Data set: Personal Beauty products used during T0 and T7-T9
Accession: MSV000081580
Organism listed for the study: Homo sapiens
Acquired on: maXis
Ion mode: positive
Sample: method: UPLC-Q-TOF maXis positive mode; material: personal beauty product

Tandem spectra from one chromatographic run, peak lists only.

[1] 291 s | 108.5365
(97.0268 51)
(97.5130 30)
(98.5113 100)
(105.0178 42)
(108.5345 31)

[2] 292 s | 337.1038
(152.1109 43)
(197.0857 38)
(237.0618 25)
(241.0206 32)
(249.0553 29)
(256.8776 27)
(276.8928 20)
(281.2699 4)
(319.2875 39)
(330.0783 35)
(335.2160 28)
(337.1083 100)

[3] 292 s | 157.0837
(109.0260 26)
(122.0185 37)
(124.9745 18)
(157.0850 100)

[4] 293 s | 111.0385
(79.0164 94)
(86.9610 81)
(88.0227 100)
(97.0268 40)
(98.8526 22)
(99.0127 72)
(109.0156 25)
(111.0381 90)

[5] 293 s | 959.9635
(170.0223 24)
(179.0697 18)
(356.9031 14)
(364.9133 16)
(414.2585 24)
(500.9082 20)
(529.8158 16)
(555.9661 23)
(660.6589 15)
(667.8730 14)
(704.2675 16)
(711.2115 16)
(779.0204 16)
(875.6671 17)
(898.6648 17)
(949.9916 16)
(957.9800 28)
(959.9680 100)

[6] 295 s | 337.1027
(101.8557 5)
(133.0803 53)
(157.0841 28)
(218.0384 29)
(236.9333 33)
(307.6884 39)
(319.2786 45)
(331.2060 35)
(332.2163 22)
(335.2560 34)
(335.2997 46)
(337.1069 100)

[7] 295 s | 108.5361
(87.0048 54)
(89.5080 36)
(97.5131 38)
(98.5134 100)
(98.5662 16)
(98.7498 16)
(98.7854 9)
(100.5199 48)

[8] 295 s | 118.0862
(79.6734 7)
(118.0851 100)

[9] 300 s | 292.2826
(133.9738 38)
(156.9494 42)
(161.0593 100)
(162.0738 39)
(170.9255 37)
(179.0749 44)
(203.0948 38)
(248.0334 41)
(253.0049 42)
(275.2509 54)

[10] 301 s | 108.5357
(96.0111 81)
(98.9869 38)
(105.0096 100)
(105.0238 44)

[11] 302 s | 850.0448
(248.9297 35)
(293.2098 36)
(320.9680 45)
(332.9956 33)
(354.0506 51)
(451.9434 41)
(523.9519 47)
(533.0740 33)
(563.9584 35)
(564.9697 32)
(624.7483 44)
(632.8739 42)
(665.1937 31)
(675.9786 32)
(756.8359 37)
(808.0021 100)
(809.0032 53)
(830.4110 36)

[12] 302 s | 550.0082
(115.9637 54)
(226.9547 34)
(229.9232 44)
(299.9163 34)
(313.2049 53)
(320.9929 40)
(360.9253 42)
(455.1653 37)
(485.3470 69)
(507.5146 57)
(523.9792 47)
(525.9879 45)
(526.9821 100)
(528.4894 37)
(532.1519 39)
(536.9964 52)
(537.9919 41)
(538.4946 36)

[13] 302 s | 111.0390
(87.0054 86)
(90.0693 69)
(99.0119 69)
(100.0380 100)

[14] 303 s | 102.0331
(88.0236 100)
(88.0693 12)
(97.0287 37)
(100.0330 28)
(102.0363 25)

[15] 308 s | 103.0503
(74.9766 48)
(88.0202 100)
(97.0288 57)
(100.0346 53)
(103.0469 19)

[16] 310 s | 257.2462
(77.9895 35)
(94.9816 10)
(133.0574 84)
(182.8995 10)
(192.9686 58)
(201.1815 89)
(215.0109 69)
(222.0046 53)
(240.1511 87)
(240.2744 58)
(241.0392 66)
(243.9088 100)

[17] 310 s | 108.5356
(90.9508 98)
(91.9450 76)
(96.0073 100)
(99.8672 46)

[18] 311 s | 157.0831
(111.0865 28)
(121.8714 19)
(139.9669 9)
(157.0846 100)

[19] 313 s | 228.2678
(91.0550 3)
(99.9367 3)
(108.0442 3)
(109.8766 4)
(111.0864 4)
(112.9929 4)
(146.0334 3)
(151.0381 9)
(161.0076 4)
(171.0841 4)
(193.1618 3)
(193.9778 2)
(201.2293 3)
(207.0205 4)
(211.2032 4)
(223.0275 3)
(224.1928 3)
(228.2685 100)

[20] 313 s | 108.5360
(87.0054 24)
(96.0119 38)
(97.2678 37)
(97.4208 35)
(98.5144 100)
(99.0898 5)
(99.4424 7)
(101.4568 16)

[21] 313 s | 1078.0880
(140.0727 18)
(154.0919 18)
(157.0845 100)
(158.0837 16)
(162.0764 20)
(185.0809 19)
(378.8827 14)
(522.2923 12)
(660.4697 11)
(742.7482 11)
(782.6364 11)
(823.1914 21)
(839.4237 11)
(907.7398 10)
(940.6579 13)
(967.3181 10)
(974.6773 11)
(1023.7268 12)

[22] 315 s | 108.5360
(86.0033 100)
(86.9628 25)
(88.1011 64)
(97.0287 81)
(98.0162 83)

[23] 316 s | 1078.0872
(157.0825 100)
(158.0871 15)
(204.0791 20)
(233.0751 14)
(606.8511 12)
(760.9325 14)
(806.1409 21)
(819.3802 24)
(866.7949 13)
(869.3544 16)
(922.0088 12)
(931.3586 16)
(944.9799 14)
(950.8373 12)
(963.2603 11)
(971.2732 13)
(1036.0208 15)
(1067.9432 13)

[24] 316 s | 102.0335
(79.0159 100)
(84.9593 31)
(88.0238 99)
(91.0285 27)
(97.0291 37)
(98.0792 13)
(100.0295 32)

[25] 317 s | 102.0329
(79.0200 50)
(88.0223 100)
(97.0263 88)

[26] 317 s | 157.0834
(90.9734 14)
(97.1011 23)
(102.0905 17)
(120.9841 20)
(157.0827 100)

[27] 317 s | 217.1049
(117.0909 40)
(151.9368 38)
(157.0789 42)
(158.9206 25)
(170.0377 78)
(178.1104 53)
(189.0477 38)
(192.9656 35)
(194.9868 33)
(217.1019 100)

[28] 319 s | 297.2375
(95.0823 44)
(145.1290 49)
(158.0546 29)
(171.0476 10)
(183.0337 34)
(220.8654 40)
(239.2398 40)
(256.0686 28)
(256.9474 28)
(257.1354 24)
(257.2461 100)
(263.2409 32)
(275.1519 14)
(295.0985 34)
(295.1429 33)
(295.1976 35)

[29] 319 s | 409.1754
(154.0959 37)
(183.9682 34)
(250.9788 29)
(265.2121 33)
(272.0216 78)
(278.8776 30)
(290.8520 38)
(298.1801 36)
(331.2239 43)
(342.1743 32)
(345.0782 21)
(345.1299 20)
(347.1863 27)
(357.2296 40)
(388.1481 70)
(409.1747 100)

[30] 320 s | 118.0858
(99.9466 20)
(108.9574 20)
(118.0842 100)

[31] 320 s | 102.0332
(79.0176 100)
(87.9574 43)
(88.0250 84)
(88.0488 18)
(97.0287 53)

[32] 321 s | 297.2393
(141.0036 36)
(222.9443 15)
(237.0188 31)
(239.2337 43)
(247.8487 5)
(264.3322 44)
(275.1480 44)
(289.7884 21)
(294.7708 10)
(297.2407 100)

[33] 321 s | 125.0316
(89.9656 71)
(125.0321 100)

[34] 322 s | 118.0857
(113.9608 15)
(118.0858 100)

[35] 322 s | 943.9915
(151.0364 22)
(274.9377 17)
(380.0057 21)
(422.9787 12)
(538.8361 24)
(572.9211 14)
(599.7999 12)
(614.8942 17)
(615.7621 14)
(681.3076 15)
(772.6466 16)
(795.5866 13)
(802.0988 14)
(807.6767 12)
(828.8706 20)
(838.9169 18)
(923.1678 12)
(943.9918 100)

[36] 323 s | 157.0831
(124.5458 35)
(134.0313 26)
(146.8923 21)
(147.2322 7)
(147.3022 16)
(147.3842 15)
(157.0824 100)

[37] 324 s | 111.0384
(87.0036 51)
(88.0208 37)
(96.0053 46)
(97.0277 100)
(99.0127 38)
(99.8969 18)
(109.0322 46)
(111.0403 33)

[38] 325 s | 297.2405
(161.0126 26)
(176.1315 33)
(217.0853 25)
(239.1231 16)
(240.2372 28)
(254.9819 50)
(259.9068 7)
(261.2354 41)
(273.0292 31)
(276.1521 30)
(281.0497 41)
(282.1273 46)
(283.1566 29)
(297.2377 100)

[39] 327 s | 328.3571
(90.9792 10)
(98.9890 14)
(133.0596 9)
(155.1417 9)
(159.1389 10)
(189.0479 10)
(206.0635 14)
(211.0040 7)
(265.2544 9)
(283.2639 11)
(285.2850 19)
(289.0649 7)
(294.2218 9)
(296.0011 12)
(314.2157 9)
(326.2753 11)
(326.3388 13)
(328.3572 100)

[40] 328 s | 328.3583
(132.9747 15)
(177.1646 8)
(227.0325 2)
(229.0319 7)
(233.0659 10)
(255.0994 6)
(265.8763 9)
(268.2577 7)
(286.1754 8)
(290.0695 8)
(315.0547 3)
(326.3003 5)
(326.3505 7)
(328.3575 100)

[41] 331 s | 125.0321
(80.0464 86)
(89.9374 100)

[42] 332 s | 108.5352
(86.0032 89)
(87.0041 100)
(90.9482 73)
(96.0112 63)
(98.0084 86)

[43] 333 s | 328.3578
(162.0233 12)
(236.0376 13)
(242.9039 10)
(268.0951 10)
(289.1326 12)
(298.9155 12)
(322.9372 7)
(326.3419 42)
(328.3563 100)

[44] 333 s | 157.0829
(121.0280 13)
(157.0837 100)

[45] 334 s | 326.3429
(80.9454 7)
(146.0094 7)
(148.0535 5)
(197.1303 4)
(266.9049 6)
(267.2656 6)
(269.8980 5)
(274.9148 4)
(284.9057 4)
(285.2850 2)
(287.2830 3)
(291.1947 5)
(294.2149 8)
(305.0681 5)
(309.1931 4)
(321.7628 2)
(324.3211 4)
(326.3424 100)

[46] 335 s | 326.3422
(157.0816 3)
(199.1732 2)
(250.0760 2)
(252.1804 2)
(261.1102 2)
(267.2233 2)
(267.7566 2)
(268.2643 2)
(268.9713 2)
(276.1423 3)
(285.2816 2)
(289.8360 2)
(293.1588 3)
(303.0645 2)
(304.1972 4)
(323.0586 2)
(324.2494 3)
(326.3419 100)

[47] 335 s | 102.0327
(79.0163 34)
(79.0853 9)
(79.1118 12)
(79.9966 38)
(88.0224 100)
(97.0268 39)
(99.9566 9)

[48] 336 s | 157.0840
(129.9750 27)
(141.9945 29)
(142.0751 20)
(157.0826 100)

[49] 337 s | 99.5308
(79.0163 65)
(88.0227 100)

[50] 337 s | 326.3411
(80.9454 4)
(140.0657 4)
(141.1454 5)
(162.1220 2)
(170.9360 2)
(227.0177 4)
(268.9843 5)
(269.3366 5)
(271.2256 2)
(275.1357 4)
(303.1580 4)
(305.2800 5)
(307.1272 2)
(322.9657 5)
(324.2460 3)
(324.3319 5)
(324.7688 5)
(326.3408 100)

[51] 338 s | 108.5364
(86.9628 15)
(87.0036 61)
(89.5061 26)
(97.5144 35)
(97.9336 33)
(98.5100 100)
(99.1869 8)
(101.4648 12)
(106.6663 9)

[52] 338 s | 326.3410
(199.1702 1)
(230.9100 6)
(249.9469 4)
(257.0399 4)
(258.9270 4)
(267.1322 7)
(275.1487 5)
(285.1740 5)
(285.2815 4)
(291.9957 4)
(319.3885 5)
(320.3912 8)
(326.3416 100)

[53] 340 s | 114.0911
(113.9650 22)
(114.0897 100)

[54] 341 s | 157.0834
(156.0370 36)
(157.0823 100)
(157.1290 21)

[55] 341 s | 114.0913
(83.0372 30)
(114.0928 100)

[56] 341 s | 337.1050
(116.0051 36)
(153.8149 4)
(224.9349 39)
(234.9242 33)
(268.8965 25)
(296.2579 10)
(301.0815 20)
(318.9947 26)
(327.0948 38)
(337.1097 100)

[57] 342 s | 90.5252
(88.0227 100)
(90.5247 53)

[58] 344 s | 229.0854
(97.0641 38)
(105.0301 27)
(109.0655 30)
(151.0377 100)
(152.0498 37)
(160.8489 10)
(160.9850 15)
(188.9633 24)
(198.8144 21)
(211.9755 34)

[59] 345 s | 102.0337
(79.0181 25)
(88.0224 100)
(97.0309 33)
(99.9864 15)
(100.0321 44)

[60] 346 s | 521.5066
(175.9892 40)
(222.0076 49)
(247.9272 35)
(254.9377 42)
(313.1946 35)
(341.1678 36)
(345.2485 41)
(358.2528 48)
(358.9680 45)
(359.2468 34)
(397.9225 39)
(492.7419 37)
(498.4865 100)
(501.1353 40)
(507.4932 36)
(507.9988 50)
(516.5085 48)
(518.9995 55)

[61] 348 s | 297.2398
(97.1012 49)
(125.0566 52)
(129.0497 9)
(137.0913 40)
(176.9795 19)
(184.8294 35)
(214.9874 42)
(235.7779 63)
(240.1694 35)
(257.1260 26)
(257.2440 41)
(261.1294 35)
(279.8912 46)
(297.2357 100)

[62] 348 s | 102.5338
(82.0149 28)
(88.0217 100)
(88.0880 10)
(97.0280 39)
(100.0317 33)

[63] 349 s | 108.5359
(87.0045 100)
(88.0059 36)
(96.0229 73)
(104.0685 21)

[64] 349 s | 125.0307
(90.0165 33)
(105.9372 59)
(114.9582 36)
(125.0312 100)

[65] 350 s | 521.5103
(209.0908 5)
(214.9728 50)
(342.9361 36)
(359.7064 16)
(363.2480 24)
(394.8430 42)
(429.1668 31)
(438.8829 31)
(459.1097 26)
(482.7884 16)
(495.8841 24)
(497.1200 15)
(498.4861 50)
(498.9922 100)
(503.3224 23)
(507.4922 47)
(509.9898 53)
(516.5067 44)

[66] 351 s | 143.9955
(84.9593 77)
(92.0823 24)
(101.0767 65)
(121.9658 100)
(122.0229 94)
(143.9962 53)

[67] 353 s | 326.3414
(93.0713 14)
(110.9420 10)
(150.0901 12)
(193.1316 12)
(203.1489 1)
(228.9509 9)
(249.0147 11)
(262.7867 8)
(276.1557 10)
(285.2180 10)
(287.0069 8)
(300.9331 9)
(326.3417 100)

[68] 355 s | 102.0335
(79.0146 47)
(84.9575 44)
(88.0060 52)
(88.0237 100)
(97.0288 49)
(98.0301 52)

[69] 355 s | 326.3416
(123.0462 31)
(125.0323 26)
(148.1238 28)
(153.0908 19)
(171.0218 26)
(176.1079 18)
(194.1163 26)
(237.0649 16)
(240.9960 21)
(242.1082 9)
(286.2832 29)
(303.1788 12)
(326.3411 100)

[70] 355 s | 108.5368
(87.0129 100)
(89.9600 70)
(96.0112 94)
(98.0143 80)
(103.9753 30)

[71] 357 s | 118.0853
(113.7635 2)
(118.0874 100)

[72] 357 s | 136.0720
(91.0531 100)
(117.4850 13)
(117.9725 41)

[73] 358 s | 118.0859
(108.2469 20)
(118.0854 100)

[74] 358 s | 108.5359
(86.9995 69)
(87.1075 25)
(90.9469 50)
(96.0073 100)
